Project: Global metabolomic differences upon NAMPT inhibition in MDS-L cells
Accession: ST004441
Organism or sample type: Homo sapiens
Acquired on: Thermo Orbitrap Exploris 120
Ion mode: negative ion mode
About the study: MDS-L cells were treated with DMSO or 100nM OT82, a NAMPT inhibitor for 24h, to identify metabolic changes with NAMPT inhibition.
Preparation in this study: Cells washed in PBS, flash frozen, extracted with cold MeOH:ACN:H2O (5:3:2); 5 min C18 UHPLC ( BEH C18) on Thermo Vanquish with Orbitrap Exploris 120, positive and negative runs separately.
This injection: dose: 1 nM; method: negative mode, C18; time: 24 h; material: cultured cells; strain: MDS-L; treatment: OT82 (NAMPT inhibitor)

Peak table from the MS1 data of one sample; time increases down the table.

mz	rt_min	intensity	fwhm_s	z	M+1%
122.024	2.80	3.8e4	12	-	-
321.244	2.80	3.4e4	2	-	-
155.866	2.80	3.1e4	2	-	-
145.087	2.80	3.0e4	3	-	-
361.150	2.80	3.0e4	2	-	-
103.957	2.80	2.7e4	4	-	-
119.933	2.81	6.2e4	15	-	-
157.872	2.81	6.0e4	4	-	-
269.103	2.81	4.6e4	5	-	-
116.952	2.81	3.0e4	7	-	-
116.964	2.81	3.0e4	3	-	-
180.034	2.81	1.6e5	6	-	-
221.801	2.81	4.6e4	12	-	-
654.462	2.81	4.3e4	3	-	-
487.268	2.81	3.5e4	9	-	-
155.002	2.82	3.2e5	38	-	-
103.040	2.82	2.0e5	19	-	-
323.220	2.82	1.2e5	2	-	-
377.300	2.82	8.4e4	5	-	-
168.034	2.82	5.1e4	12	-	-
269.212	2.82	4.1e4	8	-	-
141.924	2.82	4.1e4	7	-	-
143.108	2.82	4.0e4	4	-	-
116.944	2.82	3.8e4	4	-	-
213.113	2.82	3.7e4	4	-	-
415.307	2.82	3.6e4	2	-	-
112.923	2.82	3.2e4	6	-	-
113.024	2.82	3.1e4	7	-	-
181.015	2.82	3.1e4	6	-	-
116.963	2.82	3.1e4	3	-	-
171.030	2.82	3.1e4	5	-	-
207.106	2.82	3.0e4	5	-	-
571.513	2.82	3.8e5	2	1	31
239.093	2.82	3.9e4	5	-	-
715.610	2.82	3.5e4	2	-	-
287.150	2.82	3.5e4	8	-	-
301.166	2.82	3.3e4	5	-	-
716.613	2.82	2.6e4	4	-	-
118.016	2.82	1.0e5	40	-	-
128.933	2.82	4.8e4	21	-	-
96.020	2.82	3.9e4	6	-	-
405.286	2.82	2.8e4	4	-	-
211.061	2.83	3.7e4	4	-	-
876.506	2.83	3.6e4	6	-	-
129.976	2.83	3.6e4	9	-	-
285.134	2.83	3.0e4	3	-	-
85.004	2.83	5.9e4	5	-	-
115.004	2.83	5.6e4	10	-	-
513.365	2.83	3.9e4	5	-	-
162.866	2.83	3.5e4	2	-	-
257.176	2.84	4.4e4	7	-	-
185.045	2.84	4.0e4	7	-	-
549.290	2.84	3.1e4	2	-	-
199.061	2.84	6.9e4	30	-	-
126.905	2.84	5.2e4	23	-	-
243.160	2.84	3.8e4	16	-	-
764.523	2.84	3.7e4	7	-	-
395.293	2.84	3.6e4	6	-	-
266.147	2.84	2.9e4	2	-	-
279.164	2.85	6.5e4	1	-	-
182.989	2.85	4.7e4	2	-	-
387.293	2.85	3.9e4	8	-	-
446.170	2.85	3.8e4	2	-	-
433.334	2.85	3.8e4	3	-	-
227.056	2.85	3.1e4	5	-	-
283.119	2.85	3.0e4	2	-	-
307.095	2.85	2.8e4	3	-	-
357.155	2.85	2.7e4	3	-	-
88.004	2.85	1.0e5	26	-	-
299.259	2.85	8.6e4	3	-	-
199.170	2.85	3.7e4	8	-	-
369.267	2.85	3.5e4	7	-	-
817.580	2.85	3.0e4	3	-	-
365.247	2.86	1.4e5	1	1	30
300.263	2.86	3.0e4	2	-	-
241.144	2.86	2.8e4	2	-	-
481.302	2.86	3.4e4	6	-	-
289.093	2.86	3.1e4	4	-	-
83.050	2.86	2.7e4	3	-	-
134.035	2.87	6.8e4	5	-	-
317.124	2.87	4.2e4	11	-	-
269.103	2.87	3.3e4	7	-	-
327.191	2.87	3.0e4	3	-	-
305.249	2.87	1.2e5	2	-	-
572.516	2.87	1.1e5	2	-	-
715.610	2.87	3.8e4	1	-	-
176.884	2.87	3.2e4	6	-	-
173.118	2.87	3.0e4	4	-	-
512.290	2.87	2.6e4	2	-	-
83.025	2.87	1.4e5	2	-	-
524.277	2.87	6.2e4	1	-	-
257.139	2.87	4.7e4	10	-	-
96.009	2.87	3.4e4	10	-	-
116.893	2.87	3.4e4	21	-	-
84.009	2.87	3.2e4	2	-	-
285.207	2.88	3.0e4	2	-	-
585.360	2.88	2.9e4	3	-	-
680.478	2.88	3.9e4	7	-	-
180.957	2.88	2.8e4	1	-	-
724.519	2.89	3.5e4	2	-	-
139.007	2.89	3.0e4	2	-	-
301.093	2.89	2.8e4	4	-	-
705.571	2.89	2.7e4	3	-	-
339.327	2.89	5.7e4	6	-	-
450.297	2.89	4.0e4	12	-	-
211.061	2.89	3.5e4	4	-	-
261.985	2.90	9.4e4	33	-	-
136.991	2.90	4.1e4	20	-	-
185.045	2.90	3.9e4	5	-	-
116.963	2.90	3.6e4	4	-	-
172.958	2.90	3.5e4	4	-	-
127.001	2.90	4.1e5	9	-	-
116.972	2.90	1.5e5	9	-	-
500.278	2.90	1.2e5	9	1	47
381.337	2.90	8.5e4	4	-	-
137.987	2.90	3.4e4	3	-	-
317.161	2.90	3.3e4	8	-	-
373.187	2.90	3.1e4	3	-	-
116.964	2.90	2.9e4	11	-	-
415.307	2.90	2.7e4	2	-	-
760.512	2.91	5.0e4	2	-	-
242.176	2.91	3.9e4	4	-	-
130.957	2.91	2.7e4	5	-	-
92.928	2.91	6.6e4	5	-	-
254.852	2.91	3.5e4	2	-	-
212.911	2.91	3.0e4	2	-	-
121.039	2.91	3.0e4	2	-	-
183.066	2.91	2.9e4	5	-	-
124.002	2.91	1.2e5	1	-	-
373.297	2.91	7.5e4	3	-	-
66.018	2.91	5.5e4	7	-	-
450.272	2.91	5.1e4	3	-	-
112.999	2.91	3.8e4	4	-	-
538.377	2.91	3.8e4	3	-	-
227.129	2.92	3.8e4	10	-	-
315.109	2.92	3.3e4	3	-	-
654.462	2.92	2.9e4	4	-	-
145.087	2.92	2.8e4	2	-	-
701.540	2.92	2.7e4	4	-	-
198.932	2.92	9.3e4	10	-	-
116.946	2.92	4.4e4	8	-	-
289.129	2.92	3.6e4	3	-	-
116.911	2.92	3.0e4	6	-	-
469.293	2.92	2.8e4	1	-	-
116.909	2.92	2.7e4	5	-	-
301.129	2.93	4.2e4	9	-	-
211.988	2.93	3.5e4	9	-	-
221.067	2.93	2.9e4	10	-	-
127.001	2.93	3.3e5	5	-	-
325.079	2.94	4.8e4	4	-	-
351.221	2.94	3.7e4	2	-	-
121.944	2.94	4.8e4	2	-	-
237.099	2.94	3.4e4	6	-	-
305.249	2.95	2.1e5	2	1	32
180.034	2.95	1.4e5	23	-	-
365.343	2.95	9.4e4	7	1	34
378.294	2.95	3.6e4	7	-	-
361.278	2.95	3.5e4	2	-	-
213.113	2.95	3.3e4	9	-	-
136.893	2.95	3.0e4	2	-	-
486.273	2.95	2.7e4	2	-	-
816.576	2.95	5.1e4	9	-	-
73.030	2.95	4.2e4	6	-	-
487.268	2.95	3.7e4	4	-	-
275.114	2.95	3.7e4	11	-	-
331.264	2.96	2.1e5	2	1	26
240.081	2.96	5.0e4	16	-	-
329.161	2.96	3.6e4	3	-	-
288.778	2.96	3.5e4	4	-	-
145.039	2.96	3.5e4	5	-	-
121.039	2.96	3.4e4	3	-	-
720.497	2.96	2.8e4	3	-	-
579.357	2.96	4.6e4	8	-	-
515.282	2.96	4.0e4	2	-	-
679.547	2.96	3.9e4	11	-	-
325.311	2.96	3.7e4	5	-	-
130.957	2.96	3.3e4	2	-	-
313.129	2.96	3.1e4	8	-	-
272.971	2.96	3.0e4	2	-	-
173.118	2.96	2.9e4	5	-	-
433.335	2.96	2.7e4	4	-	-
373.297	2.96	7.1e4	2	-	-
399.975	2.96	3.7e4	12	-	-
185.045	2.96	3.6e4	2	-	-
403.289	2.96	3.3e4	2	-	-
129.976	2.97	4.1e4	3	-	-
119.035	2.97	3.1e4	3	-	-
202.906	2.97	2.9e4	3	-	-
597.529	2.97	1.1e5	2	1	41
116.906	2.97	3.7e4	4	-	-
116.946	2.97	3.2e4	5	-	-
349.236	2.97	3.1e4	2	-	-
82.029	2.97	2.9e4	5	-	-
363.221	2.97	2.9e4	2	-	-
211.061	2.97	2.7e4	3	-	-
218.858	2.97	2.7e4	2	-	-
538.377	2.98	2.7e4	2	-	-
311.981	2.98	4.9e4	15	-	-
597.368	2.98	4.6e4	12	-	-
513.355	2.98	3.9e4	5	-	-
397.254	2.98	3.7e4	7	-	-
647.307	2.98	3.6e4	3	-	-
330.292	2.98	3.4e4	2	-	-
289.093	2.98	3.3e4	4	-	-
512.362	2.99	2.1e5	85	-	-
167.837	2.99	1.1e5	24	-	-
249.153	2.99	5.4e4	5	-	-
501.398	2.99	3.9e4	5	-	-
83.050	2.99	3.1e4	9	-	-
421.148	2.99	3.0e4	5	-	-
122.024	2.99	3.0e4	2	-	-
701.539	2.99	3.0e4	2	-	-
561.438	2.99	2.8e4	5	-	-
407.283	2.99	5.7e4	4	-	-
321.211	2.99	4.2e4	6	-	-
865.571	2.99	4.1e4	3	-	-
366.221	2.99	4.0e4	8	-	-
395.293	2.99	4.0e4	4	-	-
171.030	2.99	3.8e4	14	-	-
113.024	2.99	3.6e4	5	-	-
279.233	2.99	3.1e4	3	-	-
158.082	2.99	2.9e4	3	-	-
183.066	2.99	2.8e4	2	-	-
641.591	3.00	1.8e5	4	1	48
393.297	3.00	1.3e5	5	-	-
473.283	3.00	5.9e4	2	-	-
468.281	3.00	4.6e4	12	-	-
345.155	3.00	3.7e4	9	-	-
654.461	3.00	3.2e4	4	-	-
158.911	3.00	2.8e4	3	-	-
302.073	3.00	2.7e4	5	-	-
99.926	3.00	2.9e5	20	-	-
160.038	3.00	7.3e4	4	-	-
102.957	3.00	5.5e4	4	-	-
122.976	3.00	4.7e4	15	-	-
271.082	3.00	4.5e4	4	-	-
341.270	3.00	4.5e4	3	-	-
155.071	3.00	4.3e4	21	-	-
247.082	3.00	3.9e4	15	-	-
614.562	3.00	3.0e4	2	-	-
96.020	3.00	2.9e4	5	-	-
720.497	3.00	2.8e4	2	-	-
179.035	3.00	5.6e4	4	-	-
241.996	3.00	5.1e4	3	-	-
155.035	3.00	3.5e4	9	-	-
211.134	3.00	2.8e4	6	-	-
343.140	3.01	2.9e4	2	-	-
307.195	3.01	4.3e4	13	-	-
233.103	3.01	2.8e4	5	-	-
223.028	3.01	2.7e4	2	-	-
269.212	3.02	4.4e4	13	-	-
858.522	3.02	3.8e4	2	-	-
313.302	3.02	3.0e4	1	-	-
95.025	3.02	3.0e4	3	-	-
366.222	3.02	5.3e4	4	-	-
764.523	3.02	4.0e4	9	1	55
82.028	3.02	2.7e4	3	-	-
249.078	3.03	4.0e4	4	-	-
237.099	3.03	3.3e4	4	-	-
315.109	3.03	3.0e4	4	-	-
316.779	3.03	2.9e4	3	-	-
306.201	3.04	3.9e4	5	-	-
677.449	3.04	3.8e4	5	-	-
172.958	3.04	3.6e4	5	-	-
211.061	3.04	3.5e4	2	-	-
254.852	3.04	2.8e4	2	-	-
149.945	3.04	4.3e4	15	-	-
71.014	3.04	4.2e4	27	-	-
369.267	3.04	3.6e4	1	-	-
231.051	3.04	3.2e4	4	-	-
329.161	3.04	3.0e4	2	-	-
299.044	3.04	2.8e4	1	-	-
337.311	3.05	1.1e5	4	-	-
320.190	3.05	4.9e4	4	-	-
143.108	3.05	3.4e4	3	-	-
876.506	3.05	3.4e4	6	-	-
269.103	3.05	2.8e4	6	-	-
115.950	3.05	4.9e4	4	-	-
116.953	3.05	2.8e4	3	-	-
285.098	3.05	4.5e4	16	-	-
680.478	3.05	3.6e4	3	-	-
246.106	3.05	2.9e4	3	-	-
898.491	3.05	2.9e4	2	-	-
218.858	3.05	2.9e4	3	-	-
538.377	3.05	2.8e4	3	-	-
166.023	3.06	3.2e4	3	-	-
73.030	3.06	2.8e4	4	-	-
156.945	3.06	3.0e5	34	-	-
145.027	3.06	4.4e4	30	-	-
588.528	3.06	3.8e4	2	-	-
747.518	3.06	3.4e4	1	-	-
759.509	3.06	3.1e4	8	-	-
136.863	3.07	2.7e5	48	-	-
313.192	3.07	1.9e5	2	-	-
495.318	3.07	1.3e5	2	-	-
789.592	3.07	7.0e4	2	-	-
196.028	3.07	5.8e4	2	-	-
137.987	3.07	4.7e4	10	-	-
614.563	3.07	4.2e4	5	-	-
417.211	3.07	4.1e4	16	-	-
207.106	3.07	2.7e4	5	-	-
729.626	3.07	2.7e5	3	1	55
533.455	3.07	2.3e5	2	1	36
511.473	3.07	1.9e5	2	1	42
323.220	3.07	1.5e5	3	-	-
395.151	3.07	1.4e5	3	1	24
301.239	3.07	7.1e4	3	-	-
95.952	3.07	5.8e4	2	-	-
249.985	3.07	4.6e4	26	-	-
116.945	3.07	4.4e4	5	-	-
807.603	3.07	4.0e4	3	-	-
419.239	3.07	3.3e4	2	-	-
201.040	3.07	3.3e4	5	-	-
355.158	3.07	3.1e4	1	-	-
158.911	3.07	3.1e4	3	-	-
561.438	3.08	8.8e4	3	1	47
126.905	3.08	5.4e4	21	-	-
254.852	3.08	3.8e4	2	-	-
84.009	3.08	3.4e4	2	-	-
291.210	3.08	3.2e4	2	-	-
210.044	3.08	2.8e4	8	-	-
340.211	3.08	1.1e5	2	-	-
159.030	3.08	6.5e4	5	-	-
185.046	3.08	5.3e4	2	-	-
315.189	3.08	4.9e4	3	-	-
115.004	3.08	4.7e4	11	-	-
227.056	3.08	3.9e4	4	-	-
325.311	3.08	3.8e4	6	-	-
138.890	3.08	3.8e4	2	-	-
96.009	3.08	3.6e4	14	-	-
202.970	3.08	3.3e4	5	-	-
324.224	3.09	3.8e4	2	-	-
117.019	3.09	3.7e4	5	-	-
654.461	3.09	3.7e4	5	-	-
177.913	3.09	3.0e4	2	-	-
116.962	3.09	3.0e4	3	-	-
116.892	3.09	2.8e4	3	-	-
876.506	3.09	3.8e4	3	-	-
169.834	3.09	1.3e5	14	-	-
171.832	3.09	6.4e4	6	-	-
157.872	3.09	4.4e4	3	-	-
285.134	3.09	4.4e4	5	-	-
189.077	3.09	4.1e4	18	-	-
162.866	3.09	3.7e4	11	-	-
395.293	3.09	3.0e4	5	-	-
367.272	3.10	6.3e4	2	-	-
266.147	3.10	2.9e4	3	-	-
120.032	3.10	1.8e5	142	-	-
146.966	3.10	1.4e5	56	-	-
114.936	3.10	1.1e5	5	-	-
113.989	3.10	5.7e4	16	-	-
128.942	3.10	4.5e4	32	-	-
756.643	3.10	4.5e4	2	-	-
612.385	3.10	3.3e4	12	-	-
116.911	3.10	3.0e4	3	-	-
850.490	3.10	2.9e4	2	-	-
116.972	3.11	1.4e5	10	-	-
320.190	3.11	4.8e4	2	-	-
339.207	3.11	3.7e4	3	-	-
521.334	3.11	3.6e4	2	-	-
373.297	3.11	3.2e4	2	-	-
329.161	3.11	3.0e4	3	-	-
363.252	3.11	2.3e5	2	1	17
596.348	3.11	7.1e4	2	-	-
421.166	3.11	5.2e4	2	-	-
858.522	3.11	4.7e4	6	-	-
654.441	3.11	4.4e4	7	-	-
231.051	3.11	4.3e4	4	-	-
572.482	3.11	4.0e4	10	-	-
513.365	3.11	3.2e4	5	-	-
570.330	3.11	2.9e4	1	-	-
289.093	3.11	2.9e4	9	-	-
307.095	3.11	2.8e4	3	-	-
377.236	3.12	1.5e5	2	1	24
864.569	3.12	1.1e5	12	-	-
755.641	3.12	6.8e4	2	-	-
95.952	3.12	4.5e4	8	-	-
299.114	3.12	4.1e4	2	-	-
349.236	3.12	4.1e4	3	-	-
303.109	3.12	3.7e4	11	-	-
329.124	3.12	3.7e4	4	-	-
327.254	3.12	3.6e4	3	-	-
239.092	3.12	3.2e4	4	-	-
199.170	3.12	3.0e4	4	-	-
99.926	3.12	3.5e5	7	-	-
68.996	3.12	3.4e5	81	-	-
160.868	3.12	5.9e4	2	-	-
157.087	3.12	5.8e4	4	-	-
242.176	3.12	5.3e4	11	-	-
158.912	3.12	4.8e4	4	-	-
383.295	3.12	4.5e4	2	-	-
618.485	3.12	4.0e4	3	-	-
84.009	3.12	3.3e4	8	-	-
116.947	3.12	3.2e4	8	-	-
671.298	3.12	3.2e4	4	-	-
116.893	3.12	3.1e4	7	-	-
315.109	3.12	3.0e4	9	-	-
113.061	3.12	2.8e4	2	-	-
97.931	3.12	2.7e4	3	-	-
283.255	3.13	1.0e5	3	-	-
